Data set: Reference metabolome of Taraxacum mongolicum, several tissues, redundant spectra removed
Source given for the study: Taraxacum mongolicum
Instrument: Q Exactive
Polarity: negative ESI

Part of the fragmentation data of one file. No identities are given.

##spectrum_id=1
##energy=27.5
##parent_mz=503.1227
|mass/charge|I(rel)|
|---|---|
|59.0125|409|
|71.0125|200|
|73.0281|43|
|79.9561|141|
|85.0283|65|
|87.0075|99|
|89.0232|162|
|96.9589|1000|
|101.0232|155|
|113.0233|103|
|119.0339|69|
|149.0082|56|
|157.1014|119|
|241.0019|43|
|265.0563|168|
|327.1596|45|
|371.1492|94|
|503.1228|949|

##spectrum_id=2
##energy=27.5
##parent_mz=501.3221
|mass/charge|I(rel)|
|---|---|
|57.0332|6|
|59.0125|32|
|71.0124|5|
|83.0489|5|
|87.0438|9|
|256.0368|5|
|283.0247|6|
|284.0327|19|
|307.2428|24|
|375.2711|6|
|387.2669|5|
|389.2888|6|
|393.2805|12|
|405.2789|25|
|407.2972|12|
|423.2906|28|
|455.3162|22|
|501.3218|1000|

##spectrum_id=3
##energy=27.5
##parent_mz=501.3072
|mass/charge|I(rel)|
|---|---|
|59.0125|846|
|71.0126|74|
|78.9578|89|
|113.0235|82|
|126.0811|38|
|162.1623|44|
|191.0549|48|
|251.8454|44|
|275.2386|47|
|279.2326|1000|
|280.2374|72|
|293.2476|227|
|297.7095|41|
|321.2447|79|
|324.9872|42|
|350.7931|55|
|408.3550|42|

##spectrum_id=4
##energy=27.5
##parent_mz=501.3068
|mass/charge|I(rel)|
|---|---|
|59.0125|454|
|71.0125|279|
|72.9918|20|
|73.0282|189|
|83.0125|52|
|85.0283|64|
|87.0075|35|
|89.0231|90|
|95.0126|19|
|101.0232|185|
|113.0232|88|
|119.0338|16|
|279.2327|167|
|297.2431|43|
|441.2854|127|
|459.2961|257|
|460.2993|22|
|501.3070|1000|

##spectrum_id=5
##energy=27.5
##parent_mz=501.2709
|mass/charge|I(rel)|
|---|---|
|59.0125|1000|
|71.0126|17|
|85.0285|10|
|101.0232|12|
|113.0234|10|
|463.1058|12|

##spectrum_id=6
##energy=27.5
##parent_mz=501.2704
|mass/charge|I(rel)|
|---|---|
|59.0125|1000|
|71.0125|16|
|399.2353|15|
|441.2464|13|

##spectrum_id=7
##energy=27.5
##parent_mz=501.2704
|mass/charge|I(rel)|
|---|---|
|59.0125|1000|
|60.0159|11|
|71.0124|16|
|101.0234|10|

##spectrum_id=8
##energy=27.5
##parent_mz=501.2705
|mass/charge|I(rel)|
|---|---|
|59.0125|1000|
|71.0126|16|
|89.0230|13|
|419.1039|10|

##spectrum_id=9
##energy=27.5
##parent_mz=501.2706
|mass/charge|I(rel)|
|---|---|
|59.0125|1000|
|71.0125|27|
|89.0232|19|
|101.0232|17|
|113.0235|14|
|369.1364|14|

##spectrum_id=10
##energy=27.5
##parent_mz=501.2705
|mass/charge|I(rel)|
|---|---|
|59.0125|1000|
|60.0159|10|
|71.0124|17|
|75.0073|16|
|89.0230|16|
|96.9588|17|
|101.0233|10|
|191.0554|23|

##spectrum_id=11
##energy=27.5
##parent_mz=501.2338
|mass/charge|I(rel)|
|---|---|
|57.0332|156|
|59.0125|801|
|71.0125|930|
|73.0281|152|
|85.0281|144|
|89.0231|1000|
|96.9588|121|
|97.0282|129|
|99.0076|226|
|101.0231|226|
|113.0232|144|
|125.0233|543|
|131.0339|130|
|149.0446|190|
|191.0551|111|
|207.1383|231|
|233.0660|464|
|293.0876|517|

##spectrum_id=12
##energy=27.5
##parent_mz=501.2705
|mass/charge|I(rel)|
|---|---|
|59.0125|1000|
|60.0159|10|
|71.0124|17|
|75.0073|16|
|89.0230|16|
|96.9588|17|
|101.0233|10|
|191.0554|23|

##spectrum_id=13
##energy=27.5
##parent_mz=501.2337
|mass/charge|I(rel)|
|---|---|
|59.0125|1000|
|71.0125|434|
|73.0281|134|
|83.0124|39|
|85.0282|54|
|87.0073|31|
|89.0231|725|
|96.9589|263|
|99.0076|222|
|101.0231|284|
|113.0233|100|
|131.0338|135|
|143.0338|35|
|149.0446|485|
|161.0444|37|
|191.0553|135|
|209.1175|38|
|501.2359|90|

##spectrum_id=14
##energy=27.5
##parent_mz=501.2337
|mass/charge|I(rel)|
|---|---|
|59.0125|1000|
|71.0125|434|
|73.0281|134|
|83.0124|39|
|85.0282|54|
|87.0073|31|
|89.0231|725|
|96.9589|263|
|99.0076|222|
|101.0231|284|
|113.0233|100|
|131.0338|135|
|143.0338|35|
|149.0446|485|
|161.0444|37|
|191.0553|135|
|209.1175|38|
|501.2359|90|

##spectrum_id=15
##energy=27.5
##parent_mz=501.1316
|mass/charge|I(rel)|
|---|---|
|78.9577|1000|
|96.9590|50|
|96.9682|264|
|149.8487|29|
|177.0179|160|
|313.2316|28|
|357.0892|557|
|371.3035|34|
|399.0986|63|
|419.3817|30|
|501.1327|140|

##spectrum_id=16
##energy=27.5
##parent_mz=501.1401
|mass/charge|I(rel)|
|---|---|
|59.0124|18|
|67.0176|14|
|85.0282|84|
|87.0075|30|
|93.0333|100|
|96.9588|21|
|111.0440|19|
|127.0391|21|
|133.0286|30|
|134.0365|16|
|135.0440|22|
|160.0156|47|
|161.0234|38|
|173.0445|31|
|191.0553|1000|
|192.0588|36|
|309.0765|109|
|501.1406|18|

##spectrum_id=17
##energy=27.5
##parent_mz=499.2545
|mass/charge|I(rel)|
|---|---|
|59.0125|1000|
|71.0126|43|
|73.0282|15|
|85.0283|14|
|101.0233|26|
|113.0235|16|
|161.0451|18|
|217.1588|42|
|257.0826|12|
|379.2139|17|
|397.2247|36|
|439.2363|15|

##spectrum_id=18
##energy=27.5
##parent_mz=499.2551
|mass/charge|I(rel)|
|---|---|
|59.0125|1000|
|71.0126|28|
|85.0284|11|
|89.0234|11|
|96.9590|14|
|101.0234|18|
|113.0233|12|
|379.2117|33|
|397.2250|34|
|439.2332|19|

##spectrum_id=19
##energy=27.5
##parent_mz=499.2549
|mass/charge|I(rel)|
|---|---|
|59.0125|1000|
|60.0158|10|

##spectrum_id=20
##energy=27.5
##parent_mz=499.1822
|mass/charge|I(rel)|
|---|---|
|59.0125|485|
|71.0125|77|
|85.0282|20|
|87.0075|1000|
|89.0231|87|
|96.9591|22|
|101.0232|44|
|113.0233|31|
|119.0338|36|
|161.0445|19|
|171.0809|47|
|179.0555|33|
|189.0914|178|
|215.1075|19|
|241.0870|17|
|421.1497|39|
|439.1610|182|
|440.1657|17|

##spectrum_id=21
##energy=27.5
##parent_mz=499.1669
|mass/charge|I(rel)|
|---|---|
|59.0126|48|
|60.9917|20|
|67.0177|47|
|71.0125|51|
|73.0281|34|
|85.0281|35|
|87.0075|91|
|93.0334|443|
|101.0232|19|
|111.0441|56|
|115.0389|20|
|131.0345|16|
|143.0340|24|
|155.0343|13|
|173.0447|109|
|191.0553|90|
|205.0710|23|
|499.1669|1000|

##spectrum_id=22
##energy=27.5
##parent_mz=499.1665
|mass/charge|I(rel)|
|---|---|
|59.0125|35|
|60.9916|20|
|67.0176|36|
|69.0332|17|
|71.0124|43|
|73.0281|24|
|85.0282|18|
|87.0074|83|
|93.0333|414|
|101.0231|25|
|111.0439|62|
|115.0387|20|
|131.0337|20|
|143.0340|27|
|173.0445|149|
|191.0554|128|
|205.0711|23|
|499.1665|1000|

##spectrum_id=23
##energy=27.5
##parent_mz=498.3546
|mass/charge|I(rel)|
|---|---|
|73.0394|191|
|74.0234|512|
|87.0550|60|
|118.0496|46|
|126.0913|39|
|143.1180|308|
|152.0706|73|
|169.0975|82|
|169.1339|57|
|187.1083|85|
|200.1397|539|
|226.2171|453|
|270.2077|42|
|283.2390|229|
|397.3069|61|
|454.3282|1000|
|455.3316|139|
|498.3546|427|

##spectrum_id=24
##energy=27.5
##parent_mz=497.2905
|mass/charge|I(rel)|
|---|---|
|57.0331|13|
|59.0124|11|
|72.9918|135|
|78.9576|15|
|83.0490|5|
|96.9589|9|
|97.0283|6|
|123.0803|5|
|152.9948|5|
|171.9827|7|
|269.2121|20|
|365.2827|24|
|375.2711|6|
|377.2836|7|
|393.2784|7|
|395.2966|10|
|453.3008|8|
|497.2906|1000|

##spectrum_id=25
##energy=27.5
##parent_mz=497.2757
|mass/charge|I(rel)|
|---|---|
|59.0125|389|
|61.9868|14|
|69.9333|39|
|71.0126|43|
|73.0282|16|
|85.0282|14|
|87.0073|12|
|89.0233|22|
|96.9589|76|
|101.0230|21|
|112.9867|13|
|113.0230|25|
|135.0439|14|
|152.9945|14|
|179.0339|10|
|233.1531|19|
|317.2120|119|
|497.2754|1000|

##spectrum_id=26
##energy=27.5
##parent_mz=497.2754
|mass/charge|I(rel)|
|---|---|
|59.0125|470|
|71.0125|271|
|72.9918|18|
|73.0281|254|
|83.0125|69|
|85.0282|42|
|87.0076|31|
|89.0231|66|
|101.0232|192|
|113.0233|59|
|223.1333|21|
|275.2013|96|
|293.2119|311|
|294.2153|31|
|437.2547|68|
|455.2643|153|
|456.2683|21|
|497.2752|1000|

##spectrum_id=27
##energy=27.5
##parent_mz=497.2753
|mass/charge|I(rel)|
|---|---|
|59.0125|1000|
|60.0158|14|
|70.0805|15|
|71.0125|104|
|72.9920|13|
|73.0281|40|
|83.0127|15|
|85.0281|22|
|89.0232|61|
|96.9589|62|
|101.0232|60|
|113.0233|47|
|119.0340|26|
|133.0287|13|
|161.0445|10|
|195.0650|14|

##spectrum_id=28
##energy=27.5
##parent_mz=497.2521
|mass/charge|I(rel)|
|---|---|
|57.0332|18|
|59.0124|42|
|71.0489|67|
|74.0234|16|
|78.9576|90|
|108.0206|49|
|152.9949|97|
|171.0047|19|
|171.9826|126|
|172.9900|21|
|195.1748|19|
|197.1904|158|
|223.2068|65|
|225.2217|252|
|251.1999|39|
|269.2120|1000|
|270.2160|71|
|497.2514|237|

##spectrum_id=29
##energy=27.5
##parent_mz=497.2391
|mass/charge|I(rel)|
|---|---|
|59.0125|1000|
|71.0126|29|
|72.9920|10|
|73.0282|18|
|78.9577|21|
|85.0283|11|
|89.0233|14|
|96.9589|27|
|101.0236|24|
|112.9870|12|
|113.0236|17|
|133.0285|10|
|135.0446|21|
|152.9956|21|
|377.1984|17|
|395.2061|13|
|437.2161|56|

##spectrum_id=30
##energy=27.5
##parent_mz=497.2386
|mass/charge|I(rel)|
|---|---|
|59.0125|36|
|93.0333|65|
|121.0284|85|
|139.0390|1000|
|140.0424|29|
|497.2373|14|

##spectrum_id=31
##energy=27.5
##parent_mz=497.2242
|mass/charge|I(rel)|
|---|---|
|59.0125|135|
|71.0126|148|
|72.9918|25|
|73.0282|41|
|83.0127|31|
|85.0282|56|
|87.0075|29|
|89.0231|65|
|96.9589|43|
|99.0078|33|
|101.0231|135|
|113.0232|78|
|119.0335|21|
|157.1220|25|
|203.1282|59|
|341.1086|49|
|365.1813|175|
|497.2237|1000|

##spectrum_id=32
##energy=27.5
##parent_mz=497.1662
|mass/charge|I(rel)|
|---|---|
|59.0125|97|
|71.0124|18|
|85.0280|15|
|96.9588|199|
|108.0205|116|
|109.0283|955|
|110.0317|17|
|123.0079|21|
|135.0439|16|
|137.0962|26|
|151.0390|13|
|152.0104|153|
|153.0183|990|
|154.0215|32|
|155.1068|83|
|191.0552|14|
|315.0717|21|
|497.1660|1000|

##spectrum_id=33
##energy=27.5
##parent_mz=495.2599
|mass/charge|I(rel)|
|---|---|
|59.0125|1000|
|71.0125|210|
|73.0282|180|
|78.9578|43|
|83.0126|62|
|85.0281|48|
|89.0232|70|
|96.9588|91|
|101.0232|212|
|113.0234|97|
|119.0338|42|
|129.0183|26|
|152.9948|57|
|161.0448|31|
|261.1859|51|
|405.2279|51|
|423.2398|42|
|435.2375|44|

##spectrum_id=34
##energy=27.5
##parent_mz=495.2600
|mass/charge|I(rel)|
|---|---|
|59.0125|1000|
|71.0125|266|
|73.0282|168|
|83.0126|73|
|85.0283|87|
|89.0232|69|
|96.9590|45|
|101.0233|198|
|109.0647|44|
|113.0233|106|
|151.0758|50|
|161.0602|39|
|203.1070|121|
|435.2386|362|
|436.2415|40|
|453.2493|308|
|454.2531|36|
|495.2602|315|

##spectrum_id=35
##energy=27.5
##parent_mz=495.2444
|mass/charge|I(rel)|
|---|---|
|59.0125|681|
|61.9870|25|
|71.0126|117|
|73.0282|64|
|78.9576|26|
|85.0282|38|
|87.0076|27|
|87.0439|732|
|89.0232|50|
|96.9589|1000|
|101.0232|83|
|103.0388|32|
|113.0233|62|
|195.1383|38|
|213.1490|345|
|253.0927|106|
|375.2004|41|
|435.2370|27|

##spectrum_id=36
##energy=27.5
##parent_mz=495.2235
|mass/charge|I(rel)|
|---|---|
|59.0125|23|
|136.0157|18|
|137.0234|1000|
|138.0268|29|
|213.1484|11|
|495.2231|102|

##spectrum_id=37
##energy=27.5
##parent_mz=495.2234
|mass/charge|I(rel)|
|---|---|
|59.0124|12|
|93.0333|753|
|94.0365|18|
|137.0234|1000|
|138.0269|33|

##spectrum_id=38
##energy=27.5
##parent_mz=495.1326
|mass/charge|I(rel)|
|---|---|
|59.0126|15|
|71.0125|10|
|96.9589|113|
|120.9954|1000|
|121.9986|11|

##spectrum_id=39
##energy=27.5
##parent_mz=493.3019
|mass/charge|I(rel)|
|---|---|
|57.0333|13|
|59.0125|1000|
|71.0126|112|
|73.0282|30|
|83.0125|22|
|85.0282|56|
|89.0233|22|
|95.0127|12|
|96.9588|39|
|99.0077|16|
|101.0232|64|
|113.0233|63|
|143.0338|13|
|161.0447|19|
|289.2387|77|
|433.2807|181|
|434.2840|19|
|451.2908|97|

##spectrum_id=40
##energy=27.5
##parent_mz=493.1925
|mass/charge|I(rel)|
|---|---|
|59.0125|778|
|71.0126|359|
|73.0280|228|
|75.0076|71|
|85.0281|105|
|87.0076|65|
|89.0232|401|
|96.9588|173|
|101.0231|244|
|113.0232|98|
|131.0337|53|
|149.0444|71|
|152.1564|48|
|161.0444|64|
|361.1846|59|
|389.1815|153|
|449.2033|1000|
|450.2083|75|

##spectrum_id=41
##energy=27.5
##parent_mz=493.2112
|mass/charge|I(rel)|
|---|---|
|59.0125|131|
|71.0126|34|
|90.9702|27|
|101.0234|22|
|132.9812|40|
|174.9915|63|
|183.1381|156|
|255.0917|28|
|257.1064|56|
|283.0864|73|
|297.1012|47|
|299.1175|77|
|421.2275|38|
|423.2440|23|
|431.2110|105|
|449.2222|58|
|475.1998|106|
|493.2117|1000|

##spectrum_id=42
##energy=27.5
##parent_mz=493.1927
|mass/charge|I(rel)|
|---|---|
|59.0125|783|
|70.9754|106|
|71.0124|245|
|72.9920|58|
|73.0281|134|
|85.0284|71|
|87.0076|147|
|89.0234|163|
|96.9591|62|
|101.0231|230|
|113.0230|80|
|227.1264|89|
|265.7095|55|
|389.1814|153|
|407.1918|113|
|437.1458|89|
|449.2032|1000|
|450.2078|97|

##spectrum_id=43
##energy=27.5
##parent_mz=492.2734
|mass/charge|I(rel)|
|---|---|
|59.0126|18|
|78.9578|1000|
|87.0075|20|
|93.0334|96|
|94.0368|30|
|96.9591|25|
|96.9683|78|
|135.0439|18|
|152.9949|183|
|171.0056|205|
|173.0448|66|
|174.0480|32|
|191.0555|38|
|195.1384|23|
|277.2168|26|
|295.2279|186|
|418.2378|19|
|492.2726|748|

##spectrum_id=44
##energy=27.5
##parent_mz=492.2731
|mass/charge|I(rel)|
|---|---|
|59.0124|30|
|78.9577|1000|
|93.0333|55|
|96.9588|32|
|96.9682|71|
|135.0439|22|
|140.0108|27|
|152.9948|179|
|171.0054|173|
|171.1016|34|
|191.0554|135|
|192.0591|43|
|195.1383|57|
|196.0369|39|
|277.2173|75|
|295.2277|318|
|296.2310|29|
|492.2728|734|

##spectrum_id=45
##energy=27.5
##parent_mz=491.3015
|mass/charge|I(rel)|
|---|---|
|59.0125|33|
|67.0176|14|
|69.0333|229|
|71.0126|176|
|93.0333|24|
|95.0490|72|
|96.9589|18|
|97.0283|23|
|97.0647|63|
|109.0285|25|
|167.1434|28|
|265.2174|20|
|359.2595|53|
|375.2907|55|
|385.2749|23|
|403.2857|82|
|429.3022|31|
|491.3015|1000|

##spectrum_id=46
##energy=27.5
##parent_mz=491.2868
|mass/charge|I(rel)|
|---|---|
|59.0125|291|
|71.0126|205|
|85.0284|35|
|89.0232|144|
|96.9588|63|
|99.0802|30|
|101.0232|82|
|113.0234|57|
|135.0439|47|
|183.1376|31|
|191.0552|37|
|211.1334|250|
|229.1439|74|
|293.2125|88|
|311.2211|47|
|329.2333|460|
|330.2369|40|
|491.2863|1000|

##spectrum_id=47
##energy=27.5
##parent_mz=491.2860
|mass/charge|I(rel)|
|---|---|
|59.0125|122|
|71.0125|141|
|73.0281|77|
|85.0282|82|
|96.9588|58|
|99.0439|79|
|101.0232|105|
|113.0232|67|
|171.1017|252|
|181.1225|79|
|191.0552|147|
|199.1333|49|
|211.1332|234|
|229.1439|407|
|329.2330|702|
|330.2359|68|
|431.2643|62|
|491.2856|1000|

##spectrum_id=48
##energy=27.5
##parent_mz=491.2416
|mass/charge|I(rel)|
|---|---|
|59.0125|29|
|78.9577|208|
|96.9596|13|
|96.9684|14|
|120.9686|34|
|138.9793|52|
|152.9950|191|
|195.0058|61|
|213.0164|84|
|277.2173|1000|
|278.2203|88|
|330.3371|10|
|409.1708|15|
|473.2310|309|
|474.2353|31|
|491.2389|58|

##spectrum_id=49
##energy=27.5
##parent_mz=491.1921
|mass/charge|I(rel)|
|---|---|
|59.0125|51|
|67.0176|60|
|78.9578|136|
|87.0075|76|
|93.0334|320|
|124.0156|78|
|134.0364|168|
|135.0442|1000|
|151.0392|158|
|173.0448|101|
|179.0342|236|
|191.0554|299|
|295.2279|59|
|299.1287|55|
|307.0826|66|
|308.0899|264|
|352.0798|164|
|409.1900|198|

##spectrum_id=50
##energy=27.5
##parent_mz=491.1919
|mass/charge|I(rel)|
|---|---|
|60.9917|54|
|67.0175|132|
|69.0332|48|
|71.0124|49|
|78.9577|121|
|87.0074|210|
|93.0333|1000|
|111.0439|141|
|134.0362|156|
|135.0441|353|
|151.0388|56|
|162.0312|79|
|173.0446|594|
|179.0341|86|
|191.0554|131|
|308.0898|107|
|352.0797|64|
|491.1922|355|

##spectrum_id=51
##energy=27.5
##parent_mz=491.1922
|mass/charge|I(rel)|
|---|---|
|60.9918|48|
|67.0176|140|
|69.0332|38|
|71.0125|51|
|78.9578|404|
|87.0075|185|
|93.0334|1000|
|94.0369|32|
|111.0440|143|
|134.0364|104|
|135.0443|63|
|152.9949|63|
|155.0339|36|
|171.0055|69|
|173.0447|651|
|191.0555|58|
|317.1396|51|
|491.1922|389|

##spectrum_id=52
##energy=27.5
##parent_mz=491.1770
|mass/charge|I(rel)|
|---|---|
|59.0125|1000|
|71.0125|125|
|72.9917|61|
|73.0282|47|
|74.9896|61|
|85.0281|59|
|96.9588|244|
|101.0232|70|
|109.0282|45|
|139.1118|100|
|153.0179|62|
|181.1226|93|
|183.1017|154|
|191.0550|51|
|199.1338|82|
|225.1120|69|
|243.1233|865|
|244.1272|58|

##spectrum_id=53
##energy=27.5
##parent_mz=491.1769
|mass/charge|I(rel)|
|---|---|
|59.0125|936|
|71.0126|185|
|73.0282|117|
|96.9589|677|
|101.0230|110|
|139.1117|196|
|181.1231|108|
|183.1020|301|
|199.1337|89|
|223.0391|64|
|225.1494|77|
|240.0414|97|
|241.0502|247|
|243.1235|1000|
|267.0300|409|
|269.1406|88|
|285.0403|274|
|447.0918|190|

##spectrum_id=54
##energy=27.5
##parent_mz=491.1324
|mass/charge|I(rel)|
|---|---|
|73.0657|53|
|87.0076|161|
|227.0100|64|
|484.8760|84|
|491.1317|1000|

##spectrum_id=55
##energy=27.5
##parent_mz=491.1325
|mass/charge|I(rel)|
|---|---|
|52.9912|45|
|59.0125|92|
|71.0125|140|
|87.0076|180|
|89.0231|256|
|96.9589|129|
|113.0236|48|
|131.0336|70|
|135.0442|90|
|149.0447|1000|
|168.1726|42|
|239.0535|62|
|329.4052|49|
|341.1086|58|
|455.1525|87|
|491.1331|689|

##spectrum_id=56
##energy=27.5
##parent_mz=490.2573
|mass/charge|I(rel)|
|---|---|
|78.9577|1000|
|93.0333|24|
|96.9683|77|
|135.0443|37|
|136.0474|11|
|152.9948|164|
|171.0054|191|
|173.0445|11|
|179.0341|10|
|191.0553|80|
|416.2213|15|
|490.2572|581|

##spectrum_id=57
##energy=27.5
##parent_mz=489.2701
|mass/charge|I(rel)|
|---|---|
|59.0125|1000|
|60.0158|12|
|71.0125|64|
|73.0282|22|
|83.0127|13|
|85.0282|23|
|87.0076|13|
|89.0234|18|
|96.9588|30|
|101.0232|35|
|113.0232|25|
|285.0804|15|
|327.2193|11|
|417.1711|48|
|429.1218|45|
|429.2501|78|
|447.2603|43|
|489.2700|78|

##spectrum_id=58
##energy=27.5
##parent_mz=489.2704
|mass/charge|I(rel)|
|---|---|
|59.0125|234|
|71.0125|129|
|85.0283|32|
|87.0074|18|
|89.0231|120|
|96.9589|15|
|101.0232|63|
|113.0232|48|
|119.0337|44|
|153.1273|31|
|181.1226|23|
|197.1178|17|
|247.2058|34|
|273.1859|17|
|291.1964|188|
|309.2070|1000|
|310.2107|99|
|489.2715|111|

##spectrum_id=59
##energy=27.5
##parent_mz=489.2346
|mass/charge|I(rel)|
|---|---|
|59.0125|1000|
|60.0159|13|
|71.0126|29|
|73.0282|15|
|85.0284|12|
|89.0233|15|
|96.9587|20|
|101.0234|20|
|113.0234|20|
|285.0410|25|
|369.1920|37|
|387.2026|32|
|429.2118|27|

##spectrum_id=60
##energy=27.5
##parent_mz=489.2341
|mass/charge|I(rel)|
|---|---|
|59.0125|1000|
|60.0158|10|
|71.0124|16|
|96.9591|11|
|284.0326|73|
|285.0399|95|
|387.2032|10|
